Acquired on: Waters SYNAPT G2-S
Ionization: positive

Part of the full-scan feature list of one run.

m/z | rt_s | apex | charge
837.419 | 738 | 2.2e3 | -
834.235 | 743 | 4.9e3 | -
798.194 | 746 | 8.9e3 | -
238.118 | 746 | 3.8e3 | -
318.128 | 746 | 2.8e3 | -
709.931 | 746 | 2.7e3 | -
246.181 | 750 | 6.6e3 | -
233.039 | 750 | 6.5e3 | -
815.161 | 750 | 3.1e3 | -
162.076 | 755 | 1.1e4 | -
324.128 | 755 | 1.0e4 | -
273.144 | 755 | 5.4e3 | -
225.123 | 755 | 4.5e3 | -
828.094 | 755 | 4.3e3 | 3
114.055 | 755 | 3.0e3 | -
385.716 | 755 | 2.1e3 | -
210.089 | 759 | 8.9e3 | -
112.112 | 759 | 6.3e3 | -
102.055 | 759 | 5.2e3 | -
821.403 | 759 | 1.9e3 | -
601.331 | 764 | 7.8e3 | 1
848.375 | 768 | 8.1e3 | -
147.113 | 768 | 7.1e3 | -
848.004 | 768 | 5.7e3 | -
847.141 | 768 | 2.2e3 | -
834.416 | 768 | 2.1e3 | -
827.752 | 773 | 2.8e3 | 3
849.433 | 773 | 2.7e3 | -
765.361 | 773 | 2.4e3 | -
827.923 | 776 | 2.9e3 | -
788.237 | 776 | 2.4e3 | -
198.088 | 780 | 6.6e3 | -
298.096 | 785 | 9.9e3 | -
818.415 | 785 | 2.9e3 | -
809.737 | 785 | 2.9e3 | -
810.415 | 785 | 2.0e3 | -
259.128 | 789 | 1.2e4 | -
833.238 | 789 | 4.4e3 | -
795.415 | 789 | 2.3e3 | -
828.060 | 798 | 3.5e3 | 3
328.694 | 803 | 1.0e4 | -
793.851 | 803 | 2.9e3 | -
833.394 | 803 | 2.7e3 | -
844.448 | 810 | 4.4e3 | -
845.008 | 815 | 4.8e3 | 3
832.411 | 815 | 4.7e3 | -
848.060 | 815 | 3.9e3 | 2
841.459 | 819 | 6.0e3 | -
787.247 | 819 | 5.1e3 | -
825.298 | 819 | 4.9e3 | -
803.382 | 819 | 4.7e3 | -
841.415 | 819 | 4.3e3 | -
792.567 | 819 | 3.2e3 | -
807.192 | 824 | 8.2e3 | -
807.053 | 824 | 7.9e3 | 3
848.704 | 824 | 6.8e3 | -
770.725 | 824 | 6.1e3 | -
767.135 | 824 | 5.4e3 | -
833.858 | 824 | 5.0e3 | -
847.665 | 824 | 4.4e3 | -
785.141 | 824 | 4.2e3 | -
763.771 | 824 | 4.0e3 | -
843.702 | 824 | 3.8e3 | -
805.000 | 824 | 3.8e3 | -
842.300 | 824 | 3.7e3 | -
832.698 | 824 | 3.7e3 | -
847.405 | 827 | 1.0e4 | -
842.060 | 827 | 1.0e4 | -
770.599 | 827 | 1.0e4 | -
807.292 | 827 | 9.5e3 | -
770.687 | 827 | 7.7e3 | -
847.708 | 827 | 7.7e3 | -
765.630 | 827 | 6.8e3 | -
847.550 | 827 | 5.9e3 | 1
737.174 | 827 | 5.8e3 | -
809.106 | 827 | 5.7e3 | -
849.590 | 827 | 5.4e3 | -
849.457 | 827 | 5.3e3 | -
803.143 | 827 | 4.4e3 | -
808.045 | 827 | 4.3e3 | -
766.364 | 827 | 4.3e3 | -
817.051 | 827 | 4.1e3 | -
845.808 | 827 | 3.8e3 | -
801.761 | 827 | 3.7e3 | -
808.097 | 827 | 3.6e3 | -
801.243 | 832 | 1.1e4 | -
801.426 | 832 | 9.4e3 | -
841.157 | 832 | 9.3e3 | 3
803.699 | 832 | 9.3e3 | -
801.284 | 832 | 9.3e3 | -
806.203 | 832 | 8.4e3 | -
764.998 | 832 | 8.3e3 | 1
841.350 | 832 | 7.9e3 | -
763.451 | 832 | 7.8e3 | -
803.758 | 832 | 7.6e3 | -
800.671 | 832 | 7.5e3 | -
762.374 | 832 | 6.9e3 | -
783.382 | 832 | 6.4e3 | -
766.880 | 832 | 6.4e3 | -
841.699 | 832 | 6.1e3 | -
756.123 | 832 | 5.9e3 | -
832.149 | 832 | 5.6e3 | 2
764.915 | 832 | 5.6e3 | -
838.551 | 832 | 5.5e3 | -
810.951 | 832 | 5.5e3 | -
838.503 | 832 | 5.4e3 | -
803.807 | 832 | 5.2e3 | -
764.870 | 832 | 4.9e3 | -
765.185 | 832 | 4.7e3 | -
807.246 | 832 | 4.7e3 | -
797.437 | 832 | 4.6e3 | -
847.610 | 832 | 4.6e3 | -
809.708 | 832 | 4.4e3 | 3
840.145 | 832 | 4.0e3 | -
839.765 | 836 | 9.3e3 | -
841.300 | 836 | 7.3e3 | -
799.276 | 836 | 6.9e3 | -
798.664 | 836 | 5.2e3 | -
803.626 | 836 | 5.1e3 | -
755.998 | 836 | 4.8e3 | -
801.533 | 836 | 4.4e3 | -
841.252 | 836 | 4.2e3 | -
770.326 | 840 | 1.1e4 | -
770.231 | 840 | 1.0e4 | -
839.409 | 840 | 9.6e3 | 1
770.372 | 840 | 9.4e3 | -
810.844 | 840 | 5.0e3 | -
766.760 | 845 | 5.4e3 | -
775.204 | 845 | 4.6e3 | -
811.743 | 845 | 3.2e3 | -
808.901 | 849 | 7.2e3 | -
803.903 | 849 | 5.0e3 | -
803.601 | 849 | 4.5e3 | -
847.339 | 849 | 4.5e3 | -
799.627 | 854 | 7.5e3 | -
792.423 | 854 | 3.8e3 | -
845.847 | 854 | 3.6e3 | -
814.485 | 857 | 5.3e3 | -
814.336 | 862 | 7.5e3 | -
763.402 | 862 | 7.4e3 | -
770.729 | 862 | 7.3e3 | -
770.891 | 862 | 5.6e3 | -
845.415 | 862 | 5.1e3 | -
815.869 | 862 | 4.9e3 | -
846.456 | 862 | 3.0e3 | -
799.521 | 866 | 5.9e3 | -
820.793 | 866 | 5.4e3 | -
763.223 | 866 | 5.1e3 | -
803.692 | 866 | 4.7e3 | -
848.462 | 866 | 3.4e3 | -
822.684 | 870 | 6.3e3 | -
763.536 | 870 | 4.8e3 | -
841.283 | 870 | 3.9e3 | -
849.408 | 870 | 3.9e3 | -
848.416 | 870 | 3.3e3 | -
822.413 | 875 | 3.9e3 | -
348.069 | 875 | 3.9e3 | -
849.645 | 875 | 3.7e3 | -
827.418 | 875 | 3.7e3 | -
847.240 | 875 | 3.1e3 | -
651.112 | 878 | 5.9e3 | -
826.399 | 878 | 3.9e3 | -
822.814 | 878 | 3.3e3 | -
803.888 | 878 | 3.1e3 | -
833.454 | 878 | 2.7e3 | -
615.346 | 883 | 9.4e3 | 2
842.426 | 883 | 4.9e3 | -
821.240 | 883 | 4.8e3 | -
849.603 | 883 | 4.0e3 | -
763.302 | 883 | 3.4e3 | -
817.002 | 883 | 3.4e3 | -
781.411 | 883 | 3.4e3 | -
763.377 | 887 | 5.4e3 | -
843.428 | 887 | 5.0e3 | -
832.408 | 887 | 4.6e3 | -
816.332 | 887 | 4.0e3 | -
814.469 | 887 | 3.9e3 | -
848.360 | 887 | 3.7e3 | -
748.376 | 887 | 3.7e3 | -
846.172 | 887 | 3.2e3 | -
781.191 | 887 | 3.1e3 | -
763.614 | 887 | 2.5e3 | -
225.123 | 892 | 1.1e4 | -
829.147 | 892 | 1.0e4 | -
746.129 | 892 | 9.9e3 | 2
828.689 | 892 | 9.6e3 | -
688.889 | 892 | 9.1e3 | -
291.154 | 892 | 8.7e3 | -
760.053 | 892 | 8.4e3 | -
765.254 | 892 | 8.2e3 | -
273.144 | 892 | 8.1e3 | -
814.271 | 892 | 7.4e3 | 3
829.240 | 892 | 6.7e3 | -
817.691 | 892 | 6.1e3 | -
701.505 | 892 | 5.8e3 | -
689.350 | 892 | 4.6e3 | -
764.937 | 892 | 4.4e3 | -
772.942 | 892 | 3.3e3 | -
832.599 | 892 | 3.0e3 | -
817.784 | 892 | 2.8e3 | -
484.114 | 892 | 2.8e3 | -
759.966 | 896 | 1.0e4 | -
829.053 | 896 | 9.1e3 | -
689.199 | 896 | 8.7e3 | -
814.222 | 896 | 6.8e3 | -
760.134 | 896 | 5.9e3 | -
817.414 | 896 | 4.8e3 | -
748.127 | 896 | 4.5e3 | -
816.416 | 896 | 4.0e3 | -
749.376 | 896 | 3.4e3 | -
787.402 | 896 | 2.5e3 | -
832.229 | 899 | 4.8e3 | -
846.069 | 899 | 4.2e3 | -
749.794 | 899 | 4.0e3 | -
762.383 | 899 | 3.2e3 | -
843.506 | 899 | 3.0e3 | -
508.757 | 904 | 5.6e3 | 2
828.077 | 904 | 4.0e3 | 3
404.173 | 908 | 6.6e3 | -
360.184 | 908 | 3.4e3 | -
771.327 | 908 | 2.2e3 | -
116.071 | 913 | 9.6e3 | -
158.129 | 913 | 9.0e3 | -
347.120 | 913 | 8.2e3 | -
828.091 | 913 | 6.4e3 | 3
317.218 | 913 | 5.1e3 | -
827.913 | 913 | 4.3e3 | 3
710.357 | 913 | 3.5e3 | -
158.093 | 913 | 3.4e3 | -
451.736 | 913 | 2.8e3 | 2
297.144 | 913 | 2.0e3 | -
543.129 | 917 | 6.1e3 | -
619.252 | 917 | 5.2e3 | -
710.217 | 917 | 4.9e3 | -
258.110 | 917 | 3.3e3 | -
738.420 | 917 | 3.2e3 | -
162.112 | 917 | 2.2e3 | -
783.981 | 917 | 2.0e3 | -
347.228 | 917 | 1.6e3 | -
133.098 | 917 | 1.4e3 | -
261.144 | 917 | 1.4e3 | -
193.108 | 917 | 1.2e3 | -
298.187 | 922 | 1.1e4 | 1
610.828 | 922 | 2.1e3 | -
648.269 | 922 | 2.0e3 | -
193.131 | 922 | 1.7e3 | -
527.155 | 922 | 1.4e3 | -
307.043 | 922 | 1.4e3 | -
296.169 | 922 | 1.1e3 | -
296.065 | 925 | 7.6e3 | -
104.107 | 925 | 4.1e3 | -
381.078 | 925 | 3.5e3 | -
385.254 | 925 | 1.1e3 | -
206.152 | 925 | 8.3e2 | -
627.198 | 929 | 1.1e4 | 1
118.086 | 929 | 4.3e3 | -
380.094 | 929 | 2.4e3 | -
442.753 | 929 | 1.9e3 | -
551.325 | 929 | 1.2e3 | -
117.102 | 929 | 1.2e3 | -
447.136 | 929 | 1.1e3 | -
187.108 | 929 | 1.0e3 | -
100.076 | 934 | 1.2e4 | 1
761.602 | 934 | 2.1e3 | -
228.170 | 934 | 2.1e3 | -
773.600 | 934 | 1.3e3 | -
733.566 | 934 | 9.5e2 | -
423.089 | 934 | 6.7e2 | -
415.035 | 937 | 7.8e3 | -
813.632 | 937 | 4.0e3 | 1
787.619 | 937 | 3.1e3 | -
839.650 | 937 | 2.5e3 | -
268.163 | 937 | 1.8e3 | -
400.983 | 937 | 1.8e3 | 1
229.155 | 937 | 1.2e3 | -
409.280 | 937 | 1.1e3 | -
792.703 | 937 | 1.0e3 | 1
375.221 | 937 | 9.8e2 | -
261.197 | 937 | 4.8e2 | -
827.650 | 942 | 5.7e3 | 1
801.633 | 942 | 5.2e3 | 1
284.136 | 942 | 5.0e3 | 1
775.617 | 942 | 2.9e3 | 1
417.033 | 942 | 2.1e3 | -
209.011 | 942 | 1.9e3 | -
799.614 | 942 | 1.5e3 | 1
806.721 | 942 | 1.4e3 | 1
267.999 | 942 | 1.3e3 | -
839.627 | 942 | 1.1e3 | -
521.454 | 942 | 1.1e3 | -
577.125 | 942 | 8.1e2 | -
766.684 | 942 | 7.9e2 | -
194.886 | 942 | 4.4e2 | -
815.648 | 946 | 1.1e4 | 1
841.663 | 946 | 1.1e4 | 1
789.633 | 946 | 6.3e3 | 1
820.736 | 946 | 3.9e3 | 1
794.718 | 946 | 3.6e3 | 1
842.678 | 946 | 2.5e3 | -
787.603 | 946 | 2.3e3 | 1
505.102 | 946 | 1.7e3 | -
780.704 | 946 | 1.5e3 | -
640.586 | 946 | 9.7e2 | -
816.633 | 946 | 9.2e2 | -
490.055 | 946 | 9.1e2 | -
495.440 | 946 | 7.8e2 | -
192.980 | 946 | 7.8e2 | -
225.062 | 946 | 7.5e2 | -
835.768 | 946 | 7.5e2 | -
429.239 | 946 | 6.6e2 | -
754.692 | 946 | 5.9e2 | -
579.118 | 946 | 5.8e2 | -
842.715 | 946 | 4.5e2 | -
829.664 | 951 | 1.1e4 | 1
803.649 | 951 | 9.3e3 | 1
808.736 | 951 | 4.7e3 | 1
834.750 | 951 | 3.9e3 | 1
818.656 | 951 | 3.8e3 | -
326.965 | 951 | 3.8e3 | 1
523.469 | 951 | 3.3e3 | 1
782.714 | 951 | 2.8e3 | -
549.487 | 951 | 2.5e3 | 1
768.700 | 951 | 2.4e3 | 1
821.735 | 951 | 2.2e3 | -
563.501 | 951 | 1.8e3 | 1
509.453 | 951 | 1.6e3 | -
297.046 | 951 | 1.3e3 | -
825.693 | 951 | 9.8e2 | -
357.010 | 951 | 9.5e2 | -
429.087 | 954 | 1.0e4 | 1
822.750 | 954 | 7.1e3 | 1
848.766 | 954 | 6.4e3 | 1
796.735 | 954 | 6.3e3 | 1
207.032 | 954 | 5.8e3 | -
537.485 | 954 | 3.3e3 | 1
268.978 | 954 | 2.5e3 | -
846.754 | 954 | 2.1e3 | 1
371.063 | 954 | 1.8e3 | -
324.985 | 954 | 1.7e3 | -
601.517 | 954 | 1.2e3 | -
371.100 | 954 | 1.2e3 | -
801.680 | 954 | 1.1e3 | 1
445.118 | 954 | 1.0e3 | -
535.468 | 954 | 1.0e3 | -
445.082 | 954 | 8.1e2 | -
179.035 | 954 | 7.5e2 | -
563.073 | 954 | 7.4e2 | -
816.715 | 954 | 6.9e2 | -
475.001 | 954 | 6.5e2 | -
827.717 | 954 | 5.9e2 | -
209.915 | 954 | 5.7e2 | -
810.750 | 958 | 6.8e3 | 1
551.501 | 958 | 5.5e3 | 1
836.767 | 958 | 5.0e3 | 1
503.105 | 958 | 4.6e3 | 1
266.999 | 958 | 4.5e3 | -
221.084 | 958 | 3.9e3 | -
416.035 | 958 | 3.4e3 | -
575.500 | 958 | 1.9e3 | 1
489.053 | 958 | 1.9e3 | -
223.063 | 958 | 1.8e3 | -
549.480 | 958 | 1.3e3 | -
237.079 | 958 | 1.2e3 | -
829.714 | 958 | 1.0e3 | 1
208.032 | 958 | 1.0e3 | -
827.702 | 958 | 9.9e2 | -
512.412 | 958 | 9.8e2 | -
369.350 | 958 | 8.4e2 | -
284.048 | 958 | 7.4e2 | -
599.502 | 958 | 7.2e2 | -
209.030 | 958 | 6.9e2 | -
669.622 | 958 | 6.7e2 | -
290.014 | 958 | 5.8e2 | -
806.711 | 958 | 5.7e2 | -
210.990 | 958 | 5.6e2 | -
824.764 | 963 | 7.9e3 | 1
838.781 | 963 | 3.5e3 | 1
577.515 | 963 | 3.2e3 | 1
603.528 | 963 | 2.2e3 | 1
565.515 | 963 | 2.2e3 | 1
578.516 | 963 | 1.2e3 | -
265.019 | 963 | 1.2e3 | -
291.992 | 963 | 1.1e3 | -
801.701 | 963 | 9.8e2 | -
357.012 | 963 | 9.8e2 | -
841.719 | 963 | 9.3e2 | -
191.001 | 963 | 8.6e2 | -
843.743 | 963 | 8.4e2 | -
308.025 | 963 | 7.6e2 | -
120.982 | 963 | 7.1e2 | -
540.443 | 963 | 6.3e2 | -
601.511 | 963 | 5.7e2 | -
578.122 | 963 | 5.5e2 | -
579.529 | 966 | 1.8e3 | -
605.544 | 966 | 9.8e2 | -
227.200 | 966 | 9.8e2 | -
786.606 | 966 | 8.5e2 | -
282.994 | 966 | 6.3e2 | -
380.294 | 966 | 6.3e2 | -
837.782 | 966 | 6.2e2 | -
